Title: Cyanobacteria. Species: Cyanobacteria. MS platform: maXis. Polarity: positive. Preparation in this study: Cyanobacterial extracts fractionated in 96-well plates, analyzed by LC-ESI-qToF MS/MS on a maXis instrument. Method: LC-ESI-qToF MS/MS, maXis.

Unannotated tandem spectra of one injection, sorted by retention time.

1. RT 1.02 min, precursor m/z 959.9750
strong (>30%): 959.9650
medium (5-30%): 281.9040 658.6815
weak (<5%): 957.9887

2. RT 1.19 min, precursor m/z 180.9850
strong (>30%): 101.0024
medium (5-30%): 97.9665 100.9328 102.0088 113.9869 114.9899 117.0028 131.9768 141.9584 143.9958 144.9899 152.9559 162.9741 167.9525

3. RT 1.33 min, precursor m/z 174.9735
strong (>30%): 97.9950 106.9997 116.0053 137.0010 146.0060
medium (5-30%): 107.9958 125.0118 136.9175 138.0056 156.9630 157.9985 158.1186 173.0786 174.9742

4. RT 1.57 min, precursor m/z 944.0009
strong (>30%): 943.9955
medium (5-30%): 107.9677 280.9724 313.1725 476.3472 711.6656 736.7151 739.1426 816.6627 857.8366 931.2430

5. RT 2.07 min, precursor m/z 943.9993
strong (>30%): 943.9963
medium (5-30%): 416.9653 635.7306 665.4057 702.9427 707.0541 708.0600 722.6778 755.7390 807.7181 833.6317 872.0391

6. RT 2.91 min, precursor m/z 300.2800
strong (>30%): 300.2759
medium (5-30%): 140.1414 177.0907 217.0873 239.2417
weak (<5%): 137.0642 148.0966 173.1325 195.0588 223.0878 227.0501 227.1131 263.1231 288.0830

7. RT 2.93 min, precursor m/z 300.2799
strong (>30%): 300.2780
medium (5-30%): 140.1434
weak (<5%): 129.0752 141.1495 161.0957 162.9734 176.1044 220.9358 223.0986 235.1630 261.1849 263.7345 264.1378 282.9074

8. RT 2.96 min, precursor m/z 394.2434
strong (>30%): 376.2295 394.2414
medium (5-30%): 145.1012 151.0687 180.0832 212.9874 232.0527 355.9218 358.2177 359.2135 371.8210 373.4038 377.2321 378.2259

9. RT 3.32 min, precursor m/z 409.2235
strong (>30%): 409.2196
medium (5-30%): 195.1101 263.1232 295.1680 327.1555 347.1852 363.1755 365.1928 373.2016 389.1900 392.2148 394.0820 406.1932 407.2075

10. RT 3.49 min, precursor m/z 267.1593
strong (>30%): 267.1568
medium (5-30%): 107.0515 149.0598 163.1104 189.1365 190.9584 196.0999 209.0239 222.9482 225.0890 227.0832 241.1357 242.0328 265.1078

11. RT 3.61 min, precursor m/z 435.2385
strong (>30%): 433.2201 435.2330
medium (5-30%): 150.1017 161.0933 178.0725 193.1153 206.1221 218.8867 233.1164 253.0961 257.1079 318.9440 391.7151 417.2310

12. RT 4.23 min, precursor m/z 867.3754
strong (>30%): 453.1684
medium (5-30%): 245.0830 272.3030 391.2581 437.1948 451.1772 454.1722 455.1679 473.9614 498.8881 504.8852 639.6959 758.4006 772.7130

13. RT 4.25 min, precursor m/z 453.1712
strong (>30%): 453.1674
weak (<5%): 184.7823 206.1305 235.1374 254.9104 296.1964 344.9165 349.1395 349.2065 363.1490 363.9535 375.2139 428.9502 451.2325

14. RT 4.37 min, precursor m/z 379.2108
strong (>30%): 377.2310 379.2059
medium (5-30%): 139.0027 152.9484 173.0906 213.0775 223.1324 265.1544 266.1503 280.9024 298.9256 307.0670 317.3496 337.0550

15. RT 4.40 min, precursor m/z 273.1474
strong (>30%): 273.1458
medium (5-30%): 135.0769 145.1037 156.9795 157.1003 167.1076 180.9845 189.0653 191.1399 211.0777 234.9543 252.9590 253.2258 256.0620

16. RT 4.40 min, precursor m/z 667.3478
strong (>30%): 345.1676
medium (5-30%): 81.0846 121.8617 221.1243 301.0148 331.1508 346.1710 346.2240 347.1712 349.2771 417.2383 443.9896 530.9643 648.2823

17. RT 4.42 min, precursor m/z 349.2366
strong (>30%): 349.2347
medium (5-30%): 183.1302 245.0737 266.9596 329.0282 331.2269 347.1830
weak (<5%): 186.9204 283.1654 283.8826 287.0807 310.2387 317.3782 319.2389

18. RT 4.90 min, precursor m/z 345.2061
strong (>30%): 345.2024
medium (5-30%): 129.0572 165.0888 197.0933 202.0871 208.9576 218.9425 271.0629 272.9964 303.1364 338.3828 343.1552 343.1919 343.2255

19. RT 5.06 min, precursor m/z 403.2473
strong (>30%): 401.2306 403.2454
medium (5-30%): 133.0398 195.1061 226.0825 269.0252 273.1476 292.8897 304.1479 331.2195 385.3866 387.2408 400.2125 401.3972

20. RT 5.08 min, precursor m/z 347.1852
strong (>30%): 345.1996 347.1815
medium (5-30%): 107.9677 120.0972 133.1040 167.0148 172.9021 189.0871 195.1033 234.1068 234.1403 263.1263 295.1284 330.1626

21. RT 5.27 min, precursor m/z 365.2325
strong (>30%): 277.1402 365.2285
medium (5-30%): 179.1040 347.2205
weak (<5%): 133.1086 175.0443 192.1134 216.1566 217.1233 221.1119 226.9542 349.2175 359.8981 363.2199

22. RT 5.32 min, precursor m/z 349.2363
strong (>30%): 347.2192 349.2340
medium (5-30%): 123.0753 143.0777 192.0738 212.9759 259.1638 265.0120 276.1460 276.8443 309.9056 320.9140 345.0643 346.0558

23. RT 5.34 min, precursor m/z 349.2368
strong (>30%): 349.2355
medium (5-30%): 264.8922 347.2228
weak (<5%): 145.0560 154.9983 195.1785 273.1050 273.1526 286.9189 297.9752 305.2110 319.8758 341.7119 343.6572

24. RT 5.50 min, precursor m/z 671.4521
strong (>30%): 347.2185 349.2315
medium (5-30%): 259.0447 275.1576 289.7031 310.9081 345.2062 347.7718 348.2198 350.2460 350.3748
weak (<5%): 201.0893 346.2072 348.2831

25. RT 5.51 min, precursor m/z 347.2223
strong (>30%): 347.2192
weak (<5%): 145.0317 156.9795 190.2356 221.1065 242.7579 246.1217 261.1062 271.1383 275.1513 299.2286 328.7285 345.1641 345.2027

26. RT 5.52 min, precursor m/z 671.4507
strong (>30%): 347.2180 348.2205
medium (5-30%): 347.2798 349.2339
weak (<5%): 158.9632 206.0533 261.1317 311.9166 345.2085 348.1138 350.2379 432.8709 437.2174 655.4625

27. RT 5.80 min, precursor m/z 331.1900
strong (>30%): 329.2463 331.1880
medium (5-30%): 159.1179 173.1326 181.0220 185.1044 197.1325 206.0676 272.9274 283.2106 293.0704 296.8749 305.2945 329.1805

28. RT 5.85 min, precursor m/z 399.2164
strong (>30%): 399.2106
medium (5-30%): 133.9343 177.0910 220.9332 226.0855 259.1115 267.1337 272.1289 285.9116 289.1786 327.2506 330.1518 351.0797 376.8812

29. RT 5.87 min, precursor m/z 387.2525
strong (>30%): 387.2505
medium (5-30%): 87.0455 133.0636 166.0795 197.0515 215.0402 228.9284 289.1808 333.2403 344.9423 385.2004 385.2374
weak (<5%): 287.1649 355.9332

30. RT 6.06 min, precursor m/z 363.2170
strong (>30%): 275.1265 363.2145
medium (5-30%): 177.0894 192.1108 247.1317 276.1266 361.2336
weak (<5%): 178.0915 193.1179 226.9467 235.1323 277.1350 297.1802 361.2001

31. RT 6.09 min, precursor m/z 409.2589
strong (>30%): 409.2554
medium (5-30%): 133.0649 133.1042 150.1022 163.1127 173.1324 222.0900 279.1532 281.1738 336.8686 371.2263 383.0456 407.1841 407.2788

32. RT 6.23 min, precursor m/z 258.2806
strong (>30%): 258.2789
medium (5-30%): 117.0760 147.1243 171.9796 187.1490 199.0373 236.1640 241.8966 242.1381 256.2613 256.2990
weak (<5%): 97.1003 186.0886 219.9332

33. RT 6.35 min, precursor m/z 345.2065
strong (>30%): 345.2037
weak (<5%): 119.0829 159.0824 171.0047 187.1489 207.1317 215.1014 218.9512 270.9219 282.9710 295.0292 300.0829 317.2039 329.2446

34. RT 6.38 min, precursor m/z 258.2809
strong (>30%): 256.3006 258.2802
medium (5-30%): 117.0221 141.1628 147.0907 177.0751 188.9807 196.0859 198.9156 219.0632 221.0798 224.1086 256.2635
weak (<5%): 236.9608

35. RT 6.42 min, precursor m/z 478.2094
strong (>30%): 478.2065
medium (5-30%): 344.2577 345.2621 366.2434
weak (<5%): 133.1063 145.1006 229.0217 293.9193 367.2445 379.1797 399.2189 415.2924 441.7610 460.7392

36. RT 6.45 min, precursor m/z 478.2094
strong (>30%): 478.2069
medium (5-30%): 344.2563 345.2657 366.2415
weak (<5%): 100.0827 129.0708 159.1163 213.1648 258.0884 338.1010 367.2472 399.2049 440.0728 453.5308

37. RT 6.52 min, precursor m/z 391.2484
strong (>30%): 391.2435
medium (5-30%): 305.1765 389.2263 389.2628
weak (<5%): 109.0623 120.9930 135.0536 151.1126 159.0584 181.0860 190.1146 230.1615 247.1716 313.0913

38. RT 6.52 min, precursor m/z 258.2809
strong (>30%): 258.2779
medium (5-30%): 110.0728 151.0060 151.0759 180.9682 208.1411 214.9145 235.9404 243.1453 256.2579 256.2990

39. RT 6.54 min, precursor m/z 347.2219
strong (>30%): 347.2194
medium (5-30%): 345.2020
weak (<5%): 149.0985 161.1335 203.1436 219.1696 243.1578 277.9645 303.0310 303.2320 305.8717 329.2112 331.2551 345.3228

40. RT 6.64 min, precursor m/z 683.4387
strong (>30%): 683.4313
medium (5-30%): 347.2201 401.2252 426.1797
weak (<5%): 205.0942 230.1161 303.1975 306.8958 381.1817 402.2339 403.2554 432.1501 572.8174 622.4209

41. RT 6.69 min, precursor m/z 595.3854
strong (>30%): 595.3816
medium (5-30%): 106.1226 155.0750 161.0148 171.0618 201.0894 235.1310 315.2009 460.9782 472.7527 500.7742 509.2690 510.2854 512.7638

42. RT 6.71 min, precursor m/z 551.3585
strong (>30%): 551.3565
medium (5-30%): 127.0369 156.0728 200.1030 216.1037 218.0802 279.1869 297.0873 376.8847 531.3674 548.9772 549.2990
weak (<5%): 351.2174 436.0442

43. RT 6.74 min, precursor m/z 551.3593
strong (>30%): 551.3534
medium (5-30%): 199.0872 200.1085 465.2457
weak (<5%): 201.8975 218.0715 287.0535 287.1378 368.8793 398.9127 419.2115 467.2299 471.2654 483.0078

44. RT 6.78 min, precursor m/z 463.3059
strong (>30%): 463.3007
medium (5-30%): 112.9204 127.0414 140.0677 156.0804 178.0985 188.0566 193.1233 199.0905 214.0139 215.0838 315.1198 330.1625 348.8529

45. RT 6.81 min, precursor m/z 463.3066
strong (>30%): 463.3045
weak (<5%): 111.0406 161.1334 170.0665 171.0672 238.0856 244.1273 267.0571 277.8884 324.8859 356.0872 372.0553 401.1940 445.2641

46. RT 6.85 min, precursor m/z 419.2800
strong (>30%): 419.2764
medium (5-30%): 275.1253
weak (<5%): 149.0183 233.1133 235.1320 239.1368 276.1467 291.1176 300.1414 300.1748 307.1331 331.1585 345.2047 385.2652

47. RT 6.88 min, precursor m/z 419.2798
strong (>30%): 419.2767
medium (5-30%): 273.1458 275.1232 417.2109
weak (<5%): 147.0451 166.1336 177.1279 193.0871 209.1221 301.1375 305.2523 308.7501 313.1817 416.2701

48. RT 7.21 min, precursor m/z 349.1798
strong (>30%): 349.1779
medium (5-30%): 85.9976 159.1088 220.1487 231.1378 259.1277 260.1292 261.1492 270.3121 272.2964 273.1436 301.1731 305.2099 347.2193

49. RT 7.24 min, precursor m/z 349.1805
strong (>30%): 305.2112 347.2147 349.1762
medium (5-30%): 124.0797 127.0728 155.0825 209.1158 218.1097 253.0990 259.1304 269.1851 270.3203 273.1485 329.2134

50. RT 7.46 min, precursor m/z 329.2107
strong (>30%): 329.2079
medium (5-30%): 119.0829 119.1003 139.9711 144.1079 145.1031 192.0130 229.1241 239.1769 247.1655 265.1674 283.2167 326.3762
weak (<5%): 128.0642

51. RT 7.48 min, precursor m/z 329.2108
strong (>30%): 329.2073
medium (5-30%): 97.0673 117.0679 131.0873 133.1077 135.1215 159.1145 283.2098 327.2417
weak (<5%): 113.1067 159.1338 239.1184 263.1876 287.3065

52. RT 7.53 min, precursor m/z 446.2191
strong (>30%): 446.2154
weak (<5%): 144.9260 207.1028 221.1120 239.9221 244.1736 275.1212 336.2293 347.2225 373.9228 425.0259 431.2754 443.3293 444.3273

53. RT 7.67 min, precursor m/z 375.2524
strong (>30%): 375.2505
medium (5-30%): 91.0551 123.1150 137.1291 189.0816 191.0683 201.1601 226.9451 286.0122 293.2042 296.2168 299.9968 333.2292 347.1971

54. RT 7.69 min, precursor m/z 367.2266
strong (>30%): 367.2252
medium (5-30%): 91.0532 141.0280 144.0792 178.1253 181.1209 199.1438 212.1603 242.7824 265.1478 286.3195 365.1919 365.2300
weak (<5%): 319.1496

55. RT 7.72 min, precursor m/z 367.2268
strong (>30%): 367.2245
weak (<5%): 121.1026 157.1041 178.0776 271.3052 290.0760 293.2058 305.1830 309.1561 314.9043 325.6897 333.2364 337.3729 365.2871

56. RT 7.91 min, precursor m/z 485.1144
strong (>30%): 485.1133
medium (5-30%): 152.0610 217.8981 226.9499 293.2064 317.1669 325.1404 347.2562 365.0475 419.1666 420.2716 421.2229 451.3103 482.2863

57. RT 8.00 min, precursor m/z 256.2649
strong (>30%): 256.2621
weak (<5%): 102.0899 107.1296 121.1025 127.1490 145.1394 174.1367 189.1663 203.1464 213.9294 214.9174 234.1340 236.1299 243.1484

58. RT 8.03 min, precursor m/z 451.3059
strong (>30%): 307.1895 308.1943 309.2003 451.3024
medium (5-30%): 165.2012 183.0976 188.0102 235.1693 248.1457 263.1634 275.1279 277.1752 310.2036 390.9623

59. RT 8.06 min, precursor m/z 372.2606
strong (>30%): 254.1989 258.1553 265.1964 267.1903 285.2286 337.1901 370.2431 370.2670 372.2596
medium (5-30%): 166.0773 197.1295 223.1590 227.1462 298.2480

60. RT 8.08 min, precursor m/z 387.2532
strong (>30%): 217.1191 258.1576 299.1617 387.2516
medium (5-30%): 195.0954 218.1265 257.1538 259.1610 273.1457 287.1594 300.1644 369.2365 370.2450 385.2332

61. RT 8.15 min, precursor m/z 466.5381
strong (>30%): 466.5346
medium (5-30%): 90.9829 147.1171 158.9629 166.1284 214.2467 221.1920 231.1831 237.1035 242.2863 250.1436 305.2036 377.8123 422.8539

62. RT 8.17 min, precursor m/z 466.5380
strong (>30%): 466.5358
medium (5-30%): 163.1127 226.9496 401.9381
weak (<5%): 133.0626 155.0427 175.0783 190.1284 262.9259 271.3149 356.2858 370.9653 371.2512 464.2015

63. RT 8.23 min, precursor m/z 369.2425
strong (>30%): 369.2377
medium (5-30%): 51.0388 96.0541 168.0011 172.1256 238.1529 263.1278 266.1404 280.2621 281.1405 284.1472 299.1534 351.2435 367.2346

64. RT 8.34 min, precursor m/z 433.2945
strong (>30%): 433.2908
medium (5-30%): 131.0796 148.1183 171.0254 226.9518 239.1523 275.1544 297.2452 307.7334 347.2197 377.2945 415.2849 430.2433 430.3235

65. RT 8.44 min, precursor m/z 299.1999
strong (>30%): 299.1976
medium (5-30%): 117.0693 119.0853 143.1537 165.1346 191.1039 191.1424 212.9901 254.8687 257.2510 258.2827 259.2853 273.9407 282.2748

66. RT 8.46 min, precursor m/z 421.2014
strong (>30%): 203.0678 241.1200
medium (5-30%): 204.0704 242.1219 421.1983
weak (<5%): 68.0997 173.0234 182.0838 219.1423 288.9178 307.2217 308.8656 401.2255 419.2486

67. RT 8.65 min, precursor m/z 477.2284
strong (>30%): 477.2247
medium (5-30%): 119.0134 161.1285 177.1121 206.9799 221.1389 241.1231 278.1504 391.0886 397.2012 449.1837 474.2920 475.2167 475.3220

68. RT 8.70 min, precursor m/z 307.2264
strong (>30%): 307.2245
medium (5-30%): 145.1013 249.9207 305.1568
weak (<5%): 97.1026 160.0391 164.1163 191.0987 261.1801 265.2097 267.0280 282.9110 299.1806 305.2089

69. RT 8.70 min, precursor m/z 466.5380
strong (>30%): 466.5338
medium (5-30%): 242.2832
weak (<5%): 158.9582 203.0106 215.2534 254.8601 281.1128 355.2165 358.3180 430.2663 447.2037 464.2408

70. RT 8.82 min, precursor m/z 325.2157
strong (>30%): 325.2151
medium (5-30%): 123.1216 126.1009 139.1083 190.0160 190.1257 199.1439 204.8635 279.2345 283.1350 286.8781 307.2099 321.2371 323.2124

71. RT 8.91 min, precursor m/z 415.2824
strong (>30%): 133.0672 179.1522 195.1004 201.1346 206.1275 219.1357 233.1186 324.6847 350.9127 362.1935 373.2845 397.2726 413.2843 415.2833

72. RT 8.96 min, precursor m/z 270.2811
strong (>30%): 270.2794
medium (5-30%): 158.9631 171.1139 177.1333 203.1380 214.2178 230.0197
weak (<5%): 184.0712

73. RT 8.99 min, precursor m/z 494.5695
strong (>30%): 494.5642
medium (5-30%): 226.9600 261.1797 288.9227 317.9384 370.2490 393.2365 436.0027 450.5049 492.5553
weak (<5%): 407.2639

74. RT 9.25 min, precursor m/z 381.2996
strong (>30%): 381.2976
medium (5-30%): 295.1821
weak (<5%): 116.1045 147.9440 197.0178 227.0890 244.0588 301.2203 313.1725 352.3374 364.2076 364.2798 369.3267 378.2887

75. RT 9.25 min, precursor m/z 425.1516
strong (>30%): 423.1480 425.1475
medium (5-30%): 134.9242 220.9318 271.3184 288.9184 380.4247 423.2269 423.3451 423.4262
weak (<5%): 327.2271

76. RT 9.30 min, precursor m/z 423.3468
strong (>30%): 423.3433
medium (5-30%): 421.2307
weak (<5%): 205.1115 210.1273 288.9235 310.8943 332.2235 342.3557 351.2809 353.2608 358.1030 399.8117 420.2677

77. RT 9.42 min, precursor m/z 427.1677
strong (>30%): 288.9191 425.1653 427.1625
medium (5-30%): 158.9661 183.1380 220.9503 226.9509 290.9274 294.9573 362.9223 363.7784 378.2885 406.8222 424.4149

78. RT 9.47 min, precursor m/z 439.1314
strong (>30%): 437.1302 439.1261
medium (5-30%): 124.1218 182.9423 215.1977 277.1760 306.9069 437.2163 437.3384
weak (<5%): 195.1727 196.1778 288.9212 372.1741 394.0579

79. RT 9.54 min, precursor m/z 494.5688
strong (>30%): 494.5648
medium (5-30%): 158.9806 226.9551 229.1270 240.2646 270.3192 275.1147 288.0456 288.9216 329.2516 364.2720 382.3061 413.8777 492.5479

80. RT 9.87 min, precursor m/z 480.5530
strong (>30%): 480.5489
medium (5-30%): 123.1127 158.9605 226.9449 268.2979 299.2042 301.8471 302.1238 330.8788 358.4003 364.3290 464.3516 477.7946 478.1775

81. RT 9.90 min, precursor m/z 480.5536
strong (>30%): 480.5498
medium (5-30%): 144.0742 437.3122 441.2930 474.1770
weak (<5%): 261.2888 271.3178 379.2628

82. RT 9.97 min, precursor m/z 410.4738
strong (>30%): 410.4703
weak (<5%): 140.0464 147.0761 149.1325 227.0559 239.0168 318.0447 326.8148 341.2332 343.1404 355.2422 359.2449 369.2883 371.1609

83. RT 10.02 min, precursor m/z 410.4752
strong (>30%): 410.4712
medium (5-30%): 359.2149
weak (<5%): 129.0458 130.1606 272.9461 325.1979 330.1662 344.1368 387.2016 408.3132 408.4017

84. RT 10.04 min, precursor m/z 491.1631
strong (>30%): 488.3358 488.8391 489.1597 491.1613
medium (5-30%): 226.8942 270.1854 288.1979 294.1787 315.1839 329.2059 381.2910 453.7935 488.5044 489.0008

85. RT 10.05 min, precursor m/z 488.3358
strong (>30%): 488.3344
medium (5-30%): 218.9601 226.9500 352.8978 375.2716 486.3455 486.4103

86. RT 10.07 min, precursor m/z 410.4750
strong (>30%): 410.4697
medium (5-30%): 68.0242 121.0982 159.0786 186.2162 214.2499 229.1994 236.1302 242.2801 329.2411 363.3005 379.3619 407.2361 408.2772

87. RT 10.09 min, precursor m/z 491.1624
strong (>30%): 182.9451 207.0969 226.9554 242.2865 247.9515 285.0976 288.9283 329.2107 341.2407 379.8270 487.8313 488.3218 489.1644 491.1554

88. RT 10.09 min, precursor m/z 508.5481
strong (>30%): 508.5450
medium (5-30%): 142.9395 144.9286 180.0938 226.9577 256.2679 275.8085 306.8878 320.8907 340.0431 413.2627 430.9017 474.3120 503.0037

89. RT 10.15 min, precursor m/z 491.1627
strong (>30%): 135.1230 188.9857 206.1617 226.9539 363.2319 381.3140 409.1901 434.8894 471.8227 471.8702 488.3363 488.3963 489.3832 491.1657

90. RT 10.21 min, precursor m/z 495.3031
strong (>30%): 495.2990
medium (5-30%): 158.9648 226.9508 492.5481 493.5505
weak (<5%): 169.0969 189.0486 288.9137 362.9287 379.1096 381.2970 430.9089 460.2690 492.2017

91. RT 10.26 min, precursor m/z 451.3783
strong (>30%): 451.3745
medium (5-30%): 184.8873 226.9506 281.9034 313.1155 317.9059 337.8550 381.3010 382.3051 413.2657 445.4994 449.1996
